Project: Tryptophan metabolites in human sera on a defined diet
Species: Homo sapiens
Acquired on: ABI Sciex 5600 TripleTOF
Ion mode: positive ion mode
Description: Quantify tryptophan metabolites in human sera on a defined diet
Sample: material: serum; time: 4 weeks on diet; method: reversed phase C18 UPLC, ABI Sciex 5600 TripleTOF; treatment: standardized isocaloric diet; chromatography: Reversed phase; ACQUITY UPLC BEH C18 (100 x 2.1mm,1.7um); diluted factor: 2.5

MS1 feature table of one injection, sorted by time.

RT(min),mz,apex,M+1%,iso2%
5.41,145.064,4.3e2,-,-
5.41,225.068,4.2e2,-,-
5.41,243.149,3.7e2,-,-
5.41,86.102,3.6e2,-,-
5.41,105.079,3.6e2,-,-
5.41,170.105,3.6e2,-,-
5.41,79.060,2.6e2,-,-
5.41,167.933,2.2e2,-,-
5.41,81.076,2.1e2,-,-
5.41,290.198,1.8e2,-,-
5.41,200.152,1.6e2,-,-
5.41,167.087,1.4e2,-,-
5.41,168.119,1.2e2,-,-
5.41,179.089,1.0e2,-,-
5.41,70.996,9.8e1,-,-
5.41,139.019,8.9e1,-,-
5.41,143.049,8.4e1,-,-
5.41,151.937,8.1e1,-,-
5.41,122.070,5.5e1,-,-
5.41,85.035,5.1e1,-,-
5.45,93.077,1.1e2,-,-
5.45,137.074,8.5e1,-,-
5.45,68.998,6.3e1,-,-
5.45,112.085,6.0e1,-,-
5.48,126.976,4.3e2,-,-
5.48,236.964,4.0e2,-,-
5.48,213.134,3.2e2,-,-
5.48,157.982,2.5e2,-,-
5.48,221.179,2.1e2,-,-
5.48,181.107,1.9e2,-,-
5.48,135.057,1.6e2,-,-
5.48,235.122,1.5e2,-,-
5.48,160.981,1.4e2,-,-
5.48,109.076,1.3e2,-,-
5.48,123.127,1.1e2,-,-
5.48,169.140,1.0e2,-,-
5.48,300.181,8.6e1,-,-
5.48,108.969,4.1e1,-,-
5.52,128.120,2.8e2,-,-
5.52,196.116,2.1e2,-,-
5.52,199.116,8.1e1,-,-
5.52,163.129,5.3e1,-,-
5.52,413.312,5.2e1,-,-
5.56,123.091,5.6e2,-,-
5.56,209.140,1.5e2,-,-
5.56,185.103,1.5e2,-,-
5.56,171.014,9.0e1,-,-
5.56,262.887,8.9e1,-,-
5.56,215.994,8.9e1,-,-
5.56,149.074,7.4e1,-,-
5.56,172.075,6.5e1,-,-
5.56,162.012,4.2e1,-,-
5.60,271.145,5.9e2,-,-
5.60,107.094,4.7e2,-,-
5.60,171.119,2.5e2,-,-
5.60,97.109,2.0e2,-,-
5.60,258.915,9.0e1,-,-
5.60,100.120,6.3e1,-,-
5.60,136.125,4.7e1,-,-
5.64,122.975,2.3e2,-,-
5.64,265.132,1.7e2,-,-
5.64,195.122,1.4e2,-,-
5.64,180.119,1.4e2,-,-
5.64,133.942,1.3e2,-,-
5.64,218.951,9.5e1,-,-
5.64,201.983,9.1e1,-,-
5.64,140.000,9.0e1,-,-
5.64,155.084,8.5e1,-,-
5.64,125.976,8.1e1,-,-
5.64,247.921,7.6e1,-,-
5.64,225.985,7.3e1,-,-
5.64,245.882,3.8e1,-,-
5.68,211.167,4.8e2,-,-
5.68,211.128,1.2e2,-,-
5.68,82.019,4.9e1,-,-
5.68,115.098,4.9e1,-,-
5.68,72.086,4.4e1,-,-
5.68,138.066,4.3e1,-,-
5.71,267.149,2.7e2,-,-
5.71,392.334,2.2e2,-,-
5.71,241.279,2.0e2,-,-
5.71,465.500,1.5e2,-,-
5.71,355.151,1.3e2,-,-
5.71,383.338,1.3e2,-,-
5.71,261.158,1.3e2,-,-
5.71,243.911,1.2e2,-,-
5.71,369.395,1.2e2,-,-
5.71,182.980,1.1e2,-,-
5.71,191.124,1.1e2,-,-
5.71,153.070,9.8e1,-,-
5.71,131.130,9.0e1,-,-
5.71,158.097,8.7e1,-,-
5.71,223.087,8.6e1,-,-
5.71,208.120,8.1e1,-,-
5.71,269.167,8.0e1,-,-
5.71,141.067,7.4e1,-,-
5.71,107.058,5.8e1,-,-
5.71,232.142,5.6e1,-,-
5.71,121.111,4.9e1,-,-
5.71,158.168,4.7e1,-,-
